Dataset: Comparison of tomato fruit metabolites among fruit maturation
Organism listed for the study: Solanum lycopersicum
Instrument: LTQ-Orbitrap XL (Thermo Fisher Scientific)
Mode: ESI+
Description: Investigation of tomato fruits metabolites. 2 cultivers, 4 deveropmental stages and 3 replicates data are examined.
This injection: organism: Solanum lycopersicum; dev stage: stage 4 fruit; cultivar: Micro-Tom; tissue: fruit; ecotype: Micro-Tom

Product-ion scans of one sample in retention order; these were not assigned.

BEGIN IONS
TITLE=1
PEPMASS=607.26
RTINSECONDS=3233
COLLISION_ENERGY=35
606.90 100
END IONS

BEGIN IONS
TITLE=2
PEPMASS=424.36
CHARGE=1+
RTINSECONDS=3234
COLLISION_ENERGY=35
406.63 100
407.74 9
END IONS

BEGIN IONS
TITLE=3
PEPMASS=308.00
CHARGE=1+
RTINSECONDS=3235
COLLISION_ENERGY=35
195.83 5
266.13 100
289.92 49
299.21 38
END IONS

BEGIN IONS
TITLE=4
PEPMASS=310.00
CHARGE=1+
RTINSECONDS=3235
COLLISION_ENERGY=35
138.86 7
239.86 26
243.91 16
251.71 27
267.74 100
289.72 7
291.80 54
292.75 21
END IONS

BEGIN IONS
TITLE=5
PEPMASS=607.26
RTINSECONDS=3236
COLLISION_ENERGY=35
606.86 100
END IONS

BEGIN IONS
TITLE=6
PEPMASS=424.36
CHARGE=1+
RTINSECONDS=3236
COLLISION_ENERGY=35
406.59 100
407.61 12
424.76 42
END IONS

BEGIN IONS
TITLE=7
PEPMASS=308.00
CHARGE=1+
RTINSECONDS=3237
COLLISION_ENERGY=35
266.73 97
272.18 20
272.94 100
281.30 13
END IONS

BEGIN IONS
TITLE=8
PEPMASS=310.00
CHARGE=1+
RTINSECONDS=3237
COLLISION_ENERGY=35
252.09 33
291.87 59
292.88 100
END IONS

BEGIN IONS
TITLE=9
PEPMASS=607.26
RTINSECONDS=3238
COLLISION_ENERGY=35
606.90 100
END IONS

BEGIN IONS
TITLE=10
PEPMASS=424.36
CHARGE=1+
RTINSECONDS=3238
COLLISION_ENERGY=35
406.62 100
407.71 12
END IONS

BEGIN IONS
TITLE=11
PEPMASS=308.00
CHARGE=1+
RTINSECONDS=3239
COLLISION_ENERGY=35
307.49 100
END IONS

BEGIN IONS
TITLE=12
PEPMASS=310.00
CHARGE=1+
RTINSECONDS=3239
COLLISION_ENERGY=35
170.79 9
263.79 27
265.98 25
280.11 40
281.87 9
283.75 27
289.30 49
291.80 100
292.70 39
END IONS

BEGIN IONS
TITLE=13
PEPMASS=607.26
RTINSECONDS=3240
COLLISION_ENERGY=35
606.92 100
END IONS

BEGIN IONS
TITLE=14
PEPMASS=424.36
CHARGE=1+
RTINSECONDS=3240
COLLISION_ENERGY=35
406.62 100
407.70 6
END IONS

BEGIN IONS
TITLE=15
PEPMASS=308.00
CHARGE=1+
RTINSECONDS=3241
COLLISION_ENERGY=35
234.93 74
247.30 22
283.73 46
291.11 100
297.73 31
END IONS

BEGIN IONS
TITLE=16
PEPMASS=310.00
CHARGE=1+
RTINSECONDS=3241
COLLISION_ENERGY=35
168.81 12
251.90 10
289.89 60
292.04 100
END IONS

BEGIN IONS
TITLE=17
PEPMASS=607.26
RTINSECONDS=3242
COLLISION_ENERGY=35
606.92 100
END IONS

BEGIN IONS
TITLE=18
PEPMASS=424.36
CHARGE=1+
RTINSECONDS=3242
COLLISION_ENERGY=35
406.60 100
407.78 9
424.72 67
END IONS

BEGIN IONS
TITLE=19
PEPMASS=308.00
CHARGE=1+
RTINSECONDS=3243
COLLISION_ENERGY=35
154.82 51
222.02 42
261.97 51
279.74 100
287.72 12
290.73 62
291.97 33
END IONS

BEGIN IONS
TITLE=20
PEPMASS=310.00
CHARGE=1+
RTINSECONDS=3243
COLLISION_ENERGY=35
241.91 45
251.86 25
268.05 37
268.96 29
291.96 100
292.89 26
297.71 46
END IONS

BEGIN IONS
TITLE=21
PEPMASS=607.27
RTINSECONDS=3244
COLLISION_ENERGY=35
606.87 100
END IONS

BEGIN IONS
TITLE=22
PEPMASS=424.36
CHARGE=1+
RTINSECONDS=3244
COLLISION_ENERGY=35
406.65 100
407.94 3
END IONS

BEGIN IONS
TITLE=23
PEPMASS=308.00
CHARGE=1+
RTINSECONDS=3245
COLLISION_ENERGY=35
266.28 10
267.19 21
289.91 88
290.74 100
END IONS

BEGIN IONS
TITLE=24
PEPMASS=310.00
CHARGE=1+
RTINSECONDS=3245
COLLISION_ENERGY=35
235.93 11
251.89 12
263.77 8
267.77 100
268.72 46
290.06 6
291.72 41
292.78 34
307.96 24
END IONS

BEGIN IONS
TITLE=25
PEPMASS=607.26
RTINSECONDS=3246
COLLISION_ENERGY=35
606.93 100
END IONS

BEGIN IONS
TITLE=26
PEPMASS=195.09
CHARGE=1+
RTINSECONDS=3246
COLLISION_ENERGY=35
194.59 100
END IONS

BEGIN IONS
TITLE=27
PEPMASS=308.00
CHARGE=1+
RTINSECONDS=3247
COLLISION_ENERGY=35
235.85 22
266.84 100
272.22 87
280.80 29
END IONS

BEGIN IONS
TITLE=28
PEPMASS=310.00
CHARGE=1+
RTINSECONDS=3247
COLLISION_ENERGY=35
150.91 7
263.09 9
279.93 29
281.70 9
290.97 25
291.81 100
END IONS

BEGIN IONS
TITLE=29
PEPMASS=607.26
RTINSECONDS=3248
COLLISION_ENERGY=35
606.88 100
END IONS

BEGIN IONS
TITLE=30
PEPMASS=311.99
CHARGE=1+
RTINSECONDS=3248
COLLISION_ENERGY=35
235.80 77
265.76 100
END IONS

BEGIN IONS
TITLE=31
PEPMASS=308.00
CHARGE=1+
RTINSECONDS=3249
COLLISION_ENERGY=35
142.97 12
203.16 6
265.79 21
272.74 7
279.79 11
281.00 12
287.26 4
289.70 100
END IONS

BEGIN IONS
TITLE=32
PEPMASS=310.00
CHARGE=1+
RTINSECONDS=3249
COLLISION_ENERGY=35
168.85 25
251.92 30
282.88 37
291.74 100
300.29 78
END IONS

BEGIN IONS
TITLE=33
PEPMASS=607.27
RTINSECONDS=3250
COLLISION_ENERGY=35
606.91 100
END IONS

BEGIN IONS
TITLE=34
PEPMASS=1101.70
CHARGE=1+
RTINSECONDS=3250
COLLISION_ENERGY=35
484.86 9
485.91 11
607.94 4
646.93 11
647.92 16
664.90 69
665.84 100
746.01 5
859.88 5
891.28 4
892.12 14
893.06 24
970.94 4
1043.42 20
1044.02 59
1084.14 50
1085.27 5
1102.04 15
END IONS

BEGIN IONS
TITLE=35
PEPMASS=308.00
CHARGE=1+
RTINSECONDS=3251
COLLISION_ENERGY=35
230.83 50
246.80 35
284.29 15
290.94 100
END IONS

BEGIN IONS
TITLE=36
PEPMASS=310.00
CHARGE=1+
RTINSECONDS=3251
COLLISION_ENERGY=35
177.91 23
215.77 43
245.08 26
251.98 18
291.37 84
292.20 100
292.85 22
293.93 52
300.89 66
END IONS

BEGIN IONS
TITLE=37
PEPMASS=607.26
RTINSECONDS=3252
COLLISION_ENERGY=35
606.92 100
END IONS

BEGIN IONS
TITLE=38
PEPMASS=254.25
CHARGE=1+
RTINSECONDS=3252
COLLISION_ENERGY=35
253.73 100
254.74 4
END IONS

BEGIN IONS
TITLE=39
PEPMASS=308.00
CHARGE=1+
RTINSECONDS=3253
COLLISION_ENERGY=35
266.71 100
272.76 34
289.73 44
END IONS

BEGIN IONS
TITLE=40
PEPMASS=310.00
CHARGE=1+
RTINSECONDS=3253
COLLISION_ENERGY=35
173.96 29
251.72 22
281.81 26
291.77 100
292.99 79
END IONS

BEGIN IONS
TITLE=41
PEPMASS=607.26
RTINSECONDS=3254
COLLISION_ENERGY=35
606.84 100
END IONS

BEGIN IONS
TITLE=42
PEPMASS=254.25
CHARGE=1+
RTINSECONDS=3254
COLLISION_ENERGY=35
253.74 100
END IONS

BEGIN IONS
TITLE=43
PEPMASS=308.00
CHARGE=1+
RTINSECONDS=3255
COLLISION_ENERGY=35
279.83 21
288.92 14
289.85 100
END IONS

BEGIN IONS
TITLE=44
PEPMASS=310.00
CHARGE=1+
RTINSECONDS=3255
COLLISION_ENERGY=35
251.79 12
281.73 69
289.82 21
292.06 62
292.81 100
END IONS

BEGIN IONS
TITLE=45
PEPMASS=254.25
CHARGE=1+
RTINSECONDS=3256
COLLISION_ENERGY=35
253.78 100
254.61 2
END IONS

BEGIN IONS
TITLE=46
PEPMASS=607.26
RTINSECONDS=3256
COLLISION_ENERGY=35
606.92 100
END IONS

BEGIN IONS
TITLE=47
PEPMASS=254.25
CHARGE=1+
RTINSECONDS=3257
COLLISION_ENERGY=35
253.78 100
END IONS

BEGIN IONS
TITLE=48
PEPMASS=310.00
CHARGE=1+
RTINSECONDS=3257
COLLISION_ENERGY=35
251.74 11
273.30 25
283.79 29
288.96 100
292.06 48
292.94 32
END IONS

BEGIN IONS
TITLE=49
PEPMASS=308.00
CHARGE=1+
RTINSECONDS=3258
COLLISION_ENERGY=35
271.75 54
281.98 91
289.97 100
END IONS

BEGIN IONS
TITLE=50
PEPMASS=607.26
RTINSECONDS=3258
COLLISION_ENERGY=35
607.03 100
END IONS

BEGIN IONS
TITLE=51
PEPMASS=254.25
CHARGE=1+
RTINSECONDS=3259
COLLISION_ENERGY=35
253.75 100
END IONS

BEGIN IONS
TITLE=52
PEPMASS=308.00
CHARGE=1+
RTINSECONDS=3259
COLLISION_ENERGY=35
249.78 20
262.91 39
266.75 100
277.70 64
302.10 25
END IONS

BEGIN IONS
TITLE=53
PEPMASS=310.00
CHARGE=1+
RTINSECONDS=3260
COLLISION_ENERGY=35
250.78 24
265.89 23
291.05 21
292.15 70
301.67 100
END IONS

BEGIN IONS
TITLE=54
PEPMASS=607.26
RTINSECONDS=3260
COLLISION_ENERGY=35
606.88 100
END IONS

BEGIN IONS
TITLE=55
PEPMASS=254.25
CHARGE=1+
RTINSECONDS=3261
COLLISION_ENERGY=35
253.78 100
END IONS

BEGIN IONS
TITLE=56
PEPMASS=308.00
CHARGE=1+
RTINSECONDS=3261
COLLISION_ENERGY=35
264.82 26
266.81 28
281.02 14
282.87 8
289.71 100
END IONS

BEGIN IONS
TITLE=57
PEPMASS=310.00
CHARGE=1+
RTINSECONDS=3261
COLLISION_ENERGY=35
181.87 100
288.98 86
END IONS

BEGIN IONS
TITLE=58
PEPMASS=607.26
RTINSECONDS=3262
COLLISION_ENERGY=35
606.90 100
END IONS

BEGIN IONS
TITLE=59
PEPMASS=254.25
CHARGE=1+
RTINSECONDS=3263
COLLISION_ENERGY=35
253.78 100
END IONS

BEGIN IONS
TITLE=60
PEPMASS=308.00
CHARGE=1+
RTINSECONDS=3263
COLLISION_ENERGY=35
249.75 36
290.74 100
END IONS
